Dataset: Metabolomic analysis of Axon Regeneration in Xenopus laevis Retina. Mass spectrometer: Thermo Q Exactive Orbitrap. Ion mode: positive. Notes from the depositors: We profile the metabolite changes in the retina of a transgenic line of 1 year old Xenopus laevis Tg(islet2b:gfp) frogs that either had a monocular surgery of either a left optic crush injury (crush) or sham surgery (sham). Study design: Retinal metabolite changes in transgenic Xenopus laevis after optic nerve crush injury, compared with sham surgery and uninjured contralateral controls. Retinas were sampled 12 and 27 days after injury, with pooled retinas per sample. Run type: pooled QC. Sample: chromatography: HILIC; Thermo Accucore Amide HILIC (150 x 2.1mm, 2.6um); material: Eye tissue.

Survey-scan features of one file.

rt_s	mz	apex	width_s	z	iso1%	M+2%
854	88.1125	5.0e5	3	1	5	-
854	95.0607	8.0e4	3	-	-	-
854	123.0791	4.5e4	3	-	-	-
854	81.0452	4.5e4	13	-	-	-
854	101.1076	3.8e4	3	-	-	-
855	83.0609	1.5e5	5	-	-	-
855	79.9902	8.1e4	5	-	-	-
858	146.1172	3.8e5	5	1	7	-
858	132.1017	3.0e5	5	-	-	-
858	87.1001	2.4e5	4	-	-	-
858	298.3096	2.1e5	5	-	-	-
858	282.3147	1.5e5	5	-	-	-
858	261.1302	1.3e5	7	-	-	-
858	103.0949	1.2e5	4	-	-	-
858	155.1441	1.0e5	5	-	-	-
858	300.3253	9.8e4	5	1	25	-
858	105.1041	6.8e4	4	-	-	-
858	116.1070	6.8e4	4	-	-	-
858	101.1075	6.3e4	5	-	-	-
858	119.1179	6.2e4	4	-	-	-
858	296.2940	4.7e4	5	-	-	-
858	301.0744	4.7e4	5	-	-	-
858	106.1113	4.3e4	8	-	-	-
858	365.1562	3.8e4	5	-	-	-
858	160.1329	3.8e4	7	-	-	-
859	331.2082	3.3e5	13	-	-	-
859	313.1977	1.7e5	13	1	16	-
859	255.1560	4.3e4	8	-	-	-
863	111.0918	3.9e5	12	-	-	-
870	132.1015	5.2e5	4	1	7	-
870	298.3094	3.2e5	4	1	19	-
870	103.0949	2.5e5	3	-	-	-
870	282.3145	2.3e5	4	1	18	-
870	100.1123	1.9e5	5	-	-	-
870	155.1440	1.6e5	4	-	-	-
870	300.3250	1.5e5	4	1	19	-
870	116.1069	1.2e5	4	-	-	-
870	119.1178	1.0e5	4	-	-	-
870	105.1041	1.0e5	3	-	-	-
870	291.2154	9.3e4	4	-	-	-
870	123.0790	9.1e4	6	-	-	-
870	309.2260	8.4e4	4	-	-	-
870	101.1075	7.3e4	3	-	-	-
870	94.0654	7.3e4	4	-	-	-
870	278.0662	7.0e4	4	-	-	-
870	160.1327	6.9e4	4	-	-	-
870	597.3379	6.6e4	4	1	34	-
870	301.0741	6.5e4	3	-	-	-
870	296.2937	6.2e4	4	-	-	-
870	108.0808	6.0e4	5	-	-	-
870	90.0917	5.8e4	5	-	-	-
870	553.3117	5.7e4	4	1	28	-
870	108.0575	5.5e4	6	-	-	-
870	641.3641	5.3e4	4	1	44	-
870	685.3901	5.3e4	4	-	-	-
870	106.0651	4.3e4	5	-	-	-
870	312.2884	4.0e4	4	-	-	-
870	150.1273	3.8e4	4	-	-	-
870	270.2782	3.5e4	4	-	-	-
870	254.2833	3.5e4	4	-	-	-
873	74.0979	4.4e4	9	-	-	-
873	83.0609	4.2e5	6	1	6	-
873	308.2424	3.9e5	12	1	18	-
873	620.4355	3.3e5	10	-	-	-
873	664.4616	2.5e5	7	1	36	7
873	326.2529	2.4e5	13	1	26	-
873	474.2911	2.0e5	3	1	28	-
873	328.2321	1.9e5	9	-	-	-
873	372.2584	1.7e5	3	1	15	-
873	460.2753	1.4e5	5	1	36	-
873	602.2360	1.4e5	5	1	44	-
873	476.3055	1.2e5	12	1	23	-
873	403.1924	1.1e5	12	-	-	-
873	79.9902	1.1e5	3	-	-	-
873	115.1231	1.0e5	3	-	-	-
873	416.2845	1.0e5	3	1	22	-
873	87.0921	9.5e4	3	-	-	-
873	516.3884	8.4e4	3	1	34	-
873	520.3317	7.8e4	7	1	22	-
873	560.4146	7.7e4	3	1	32	-
873	366.2842	7.6e4	6	-	-	-
873	417.2080	7.5e4	6	-	-	-
873	546.3989	6.9e4	4	-	-	-
873	590.4249	6.9e4	7	1	27	-
873	472.3621	6.9e4	9	1	20	-
873	460.3105	6.7e4	3	-	-	-
873	254.1956	5.8e4	10	-	-	-
873	604.4405	5.5e4	3	-	-	-
873	392.2127	5.0e4	14	-	-	-
873	226.1644	4.9e4	10	-	-	-
873	270.3148	4.7e4	9	-	-	-
873	648.4668	4.5e4	3	-	-	-
873	564.3578	4.2e4	10	-	-	-
873	502.3724	4.2e4	19	1	26	-
873	380.3361	4.1e4	12	1	20	-
873	355.2874	3.9e4	7	-	-	-
873	468.3885	3.9e4	3	-	-	-
873	556.4407	3.9e4	6	-	-	-
873	512.4146	3.9e4	3	-	-	-
873	526.4302	3.7e4	5	-	-	-
873	408.3674	3.7e4	6	-	-	-
873	433.2827	3.7e4	12	-	-	-
876	250.2007	1.1e5	10	-	-	-
876	408.2441	7.4e4	11	-	-	-
876	185.1589	3.6e4	8	-	-	-
876	296.2424	5.2e5	10	-	-	-
876	130.1588	5.0e5	20	-	-	-
876	240.1799	3.4e5	10	1	11	-
876	193.1332	2.2e5	8	1	11	-
876	336.2735	1.8e5	10	-	-	-
876	350.1659	1.6e5	10	-	-	-
876	256.1748	1.2e5	17	1	10	-
876	511.0842	6.3e4	15	-	-	-
876	217.0772	5.0e4	8	-	-	-
876	294.2268	4.7e4	11	-	-	-
876	290.1660	4.7e4	8	-	-	-
876	295.0875	3.8e4	9	-	-	-
877	298.3096	4.6e5	7	-	-	-
877	139.1226	4.5e5	22	-	-	-
877	217.1041	3.7e5	7	-	-	-
877	251.1846	3.7e5	7	1	11	-
877	282.3147	3.5e5	7	1	18	-
877	114.1107	3.3e5	16	-	-	-
877	141.1383	3.1e5	8	-	-	-
877	256.2991	3.1e5	7	1	16	-
877	155.1441	2.8e5	6	-	-	-
877	127.1228	2.3e5	7	-	-	-
877	118.1226	2.1e5	8	-	-	-
877	114.1278	2.1e5	20	-	-	-
877	116.1070	1.8e5	6	-	-	-
877	278.0663	1.7e5	6	2	36	-
877	167.1539	1.6e5	7	-	-	-
877	119.1179	1.4e5	6	-	-	-
877	183.1619	1.4e5	7	-	-	-
877	301.0743	1.3e5	6	-	-	-
877	195.1223	1.1e5	8	-	-	-
877	160.1328	1.1e5	6	-	-	-
877	277.0770	1.0e5	10	1	24	-
877	365.1562	8.2e4	7	-	-	-
877	597.3383	8.0e4	6	-	-	-
877	289.1403	7.3e4	6	-	-	-
877	150.1274	7.2e4	6	-	-	-
877	641.3645	7.1e4	7	-	-	-
877	202.1797	6.4e4	8	-	-	-
877	158.1536	6.2e4	8	-	-	-
877	332.2114	6.2e4	6	-	-	-
877	104.1089	6.2e4	4	-	-	-
877	136.1118	6.1e4	6	-	-	-
877	277.1044	6.0e4	6	-	-	-
877	129.1385	5.8e4	7	-	-	-
877	453.2083	5.7e4	6	-	-	-
877	685.3907	5.7e4	7	-	-	-
877	122.0964	5.2e4	6	-	-	-
877	329.1925	5.0e4	7	-	-	-
877	105.9538	4.9e4	6	-	-	-
877	169.1597	4.9e4	6	-	-	-
877	90.9770	4.8e4	6	-	-	-
877	342.3357	4.7e4	7	-	-	-
877	188.1640	4.6e4	8	-	-	-
877	193.1809	4.6e4	7	-	-	-
877	348.3251	4.5e4	8	-	-	-
877	178.1222	4.5e4	8	-	-	-
877	254.2835	4.4e4	7	-	-	-
877	116.1434	4.3e4	8	-	-	-
877	169.1331	4.2e4	7	-	-	-
877	126.1276	4.2e4	6	-	-	-
877	301.3286	4.1e4	7	-	-	-
877	245.1353	4.0e4	7	-	-	-
877	280.2991	3.9e4	7	-	-	-
877	117.1023	3.8e4	8	-	-	-
877	318.2914	3.8e4	8	-	-	-
877	314.3044	3.7e4	9	-	-	-
877	315.1770	3.7e4	7	-	-	-
877	128.1432	3.7e4	8	-	-	-
877	371.2394	3.7e4	9	-	-	-
877	155.1175	3.7e4	7	-	-	-
877	373.2187	3.6e4	6	-	-	-
877	729.4166	3.6e4	6	-	-	-
879	330.3145	3.9e4	7	-	-	-
880	325.1537	3.3e5	10	-	-	-
880	304.2990	3.2e5	7	1	29	-
880	203.1750	2.9e5	7	1	10	-
880	391.1923	2.7e5	9	1	25	-
880	279.0839	2.6e5	8	-	-	-
880	215.1249	2.4e5	7	-	-	-
880	300.3252	2.3e5	7	-	-	-
880	313.1976	2.0e5	8	1	20	-
880	268.2112	1.9e5	12	1	12	-
880	261.1301	1.7e5	7	-	-	-
880	173.0781	1.4e5	7	-	-	-
880	337.1455	1.1e5	8	1	22	-
880	495.0893	1.1e5	10	-	-	-
880	296.2939	1.1e5	7	-	-	-
880	103.9556	1.0e5	7	-	-	-
880	212.1488	1.0e5	11	-	-	-
880	271.1508	9.7e4	7	-	-	-
880	299.3129	9.6e4	7	-	-	-
880	118.0863	9.3e4	7	-	-	-
880	354.1882	9.0e4	10	-	-	-
880	322.1347	8.4e4	10	1	23	-
880	222.1695	7.8e4	17	-	-	-
880	350.3256	7.8e4	11	-	-	-
880	278.2320	7.7e4	10	1	10	-
880	297.2457	7.5e4	10	-	-	-
880	205.1906	7.3e4	7	-	-	-
880	226.9509	7.3e4	7	-	-	-
880	255.1560	7.3e4	7	-	-	-
880	409.1823	6.9e4	7	-	-	-
880	312.2887	6.1e4	7	-	-	-
880	553.3122	6.1e4	7	-	-	-
880	233.0780	6.0e4	7	-	-	-
880	364.3411	5.7e4	10	-	-	-
880	321.1301	5.6e4	7	-	-	-
880	270.2784	5.4e4	7	-	-	-
880	342.1010	5.3e4	4	-	-	-
880	318.2783	5.0e4	7	-	-	-
880	322.2944	4.7e4	9	-	-	-
880	282.2268	4.2e4	10	-	-	-
880	336.3099	4.1e4	14	-	-	-
880	259.1509	3.9e4	8	-	-	-
880	162.0083	3.9e4	7	-	-	-
880	302.2834	3.9e4	7	-	-	-
880	347.1820	3.8e4	7	-	-	-
880	179.0349	3.8e4	4	-	-	-
880	388.0895	3.6e4	8	-	-	-
880	132.0030	3.6e4	9	-	-	-
880	382.1921	3.5e4	7	-	-	-
880	158.9637	3.5e4	7	-	-	-
886	94.0654	9.6e4	7	-	-	-
886	97.0762	3.6e5	8	-	-	-
886	86.0951	4.8e4	5	-	-	-
889	217.1041	5.3e5	4	1	9	-
889	304.2990	4.8e5	4	1	21	-
889	305.1562	4.8e5	4	1	12	-
889	104.1089	4.7e5	7	-	-	-
889	79.9902	4.5e5	4	-	-	-
889	282.3147	4.5e5	4	1	17	6
889	279.0833	4.0e5	4	1	16	16
889	313.1977	3.9e5	7	1	15	-
889	256.2991	3.9e5	4	1	16	-
889	261.1302	3.9e5	4	-	-	-
889	104.1086	3.6e5	7	-	-	-
889	95.0607	3.5e5	4	-	-	-
889	300.3252	3.3e5	4	1	18	-
889	155.1441	3.1e5	4	-	-	-
889	349.1823	3.1e5	7	1	15	-
889	371.0912	2.5e5	4	1	26	10
889	116.1070	1.9e5	4	-	-	-
889	393.2083	1.9e5	8	1	15	-
889	337.1454	1.9e5	4	-	-	-
889	493.3122	1.8e5	6	1	22	-
889	597.3383	1.7e5	4	1	31	-
889	101.1075	1.5e5	9	-	-	-
889	641.3644	1.5e5	4	1	29	-
889	365.1562	1.4e5	4	1	13	-
889	296.2939	1.4e5	4	-	-	-
889	104.1096	1.4e5	8	-	-	-
889	537.3384	1.4e5	7	1	35	-
889	553.3120	1.4e5	4	1	21	-
889	271.1509	1.4e5	7	1	16	-
889	301.0743	1.4e5	5	-	-	-
889	581.3644	1.3e5	6	1	22	-
889	160.1328	1.3e5	5	-	-	-
889	119.1178	1.3e5	8	-	-	-
889	409.1822	1.3e5	4	1	23	-
889	81.0452	1.3e5	4	-	-	-
889	106.1113	1.2e5	7	-	-	-
889	155.1538	1.2e5	8	-	-	-
889	625.3908	1.1e5	5	1	31	-
889	346.3094	1.1e5	4	1	25	-
889	685.3906	1.1e5	4	1	40	-
889	437.2346	1.1e5	7	1	26	-
889	321.1301	1.1e5	4	-	-	-
889	453.2084	9.6e4	4	-	-	-
889	108.0808	9.4e4	9	-	-	-
889	226.9508	9.4e4	4	-	-	-
889	103.1313	9.4e4	18	-	-	-
889	108.0575	9.3e4	10	-	-	-
889	329.1925	9.0e4	4	-	-	-
889	255.1559	8.6e4	4	-	-	-
889	479.0941	8.3e4	4	-	-	-
889	312.2888	7.9e4	4	-	-	-
889	330.3145	7.7e4	5	-	-	-
889	289.1403	7.6e4	4	-	-	-
889	389.2498	7.6e4	5	-	-	-
889	75.0940	7.5e4	5	-	-	-
889	371.2395	7.3e4	6	-	-	-
889	509.2861	7.2e4	4	-	-	-
889	318.2783	7.1e4	4	-	-	-
889	449.2861	7.1e4	7	1	39	-
889	150.1274	7.0e4	4	-	-	-
889	270.2784	6.8e4	4	-	-	-
889	347.1820	6.7e4	4	-	-	-
889	245.1353	6.7e4	4	-	-	-
889	188.1640	6.7e4	4	-	-	-
889	669.4166	6.6e4	8	1	48	-
889	729.4169	6.6e4	4	1	41	-
889	348.3251	6.6e4	5	-	-	-
889	193.1808	6.4e4	4	-	-	-
889	174.1484	6.4e4	5	-	-	-
889	259.1510	6.2e4	7	-	-	-
889	314.3044	6.2e4	6	-	-	-
889	341.2653	6.1e4	7	-	-	-
889	497.2345	6.0e4	4	-	-	-
889	773.4428	5.7e4	4	-	-	-
889	373.2187	5.5e4	5	-	-	-
889	318.2913	5.4e4	4	-	-	-
889	342.3357	5.2e4	4	-	-	-
889	280.2991	5.2e4	6	-	-	-
889	136.1117	5.2e4	9	-	-	-
889	116.1433	5.1e4	10	-	-	-
889	481.2607	5.0e4	9	-	-	-
889	254.2834	4.9e4	7	-	-	-
889	122.0964	4.6e4	6	-	-	-
889	507.3279	4.5e4	6	-	-	-
889	231.1197	4.4e4	4	-	-	-
889	120.0807	4.4e4	8	-	-	-
889	425.2860	4.4e4	4	-	-	-
889	90.9769	4.4e4	10	-	-	-
889	172.1692	4.4e4	5	-	-	-
889	158.9637	4.3e4	7	-	-	-
889	327.2496	4.0e4	5	-	-	-
889	541.2606	4.0e4	5	-	-	-
889	169.1596	4.0e4	9	-	-	-
889	551.3541	4.0e4	5	-	-	-
889	228.2679	3.9e4	5	-	-	-
889	186.1847	3.9e4	6	-	-	-
889	405.2601	3.8e4	5	-	-	-
889	355.2809	3.6e4	4	-	-	-
889	597.1301	3.6e4	4	-	-	-
889	407.0490	3.6e4	4	-	-	-
889	303.1406	3.6e4	4	-	-	-
889	339.1193	3.5e4	4	-	-	-
889	713.4429	3.5e4	7	-	-	-
889	320.2939	3.5e4	4	-	-	-
889	757.4688	3.5e4	4	-	-	-
890	560.4143	5.1e4	8	1	50	-
891	115.1231	7.5e4	4	-	-	-
891	604.4403	4.5e4	9	-	-	-
892	173.0782	8.1e4	5	-	-	-
896	115.1231	5.0e4	3	-	-	-
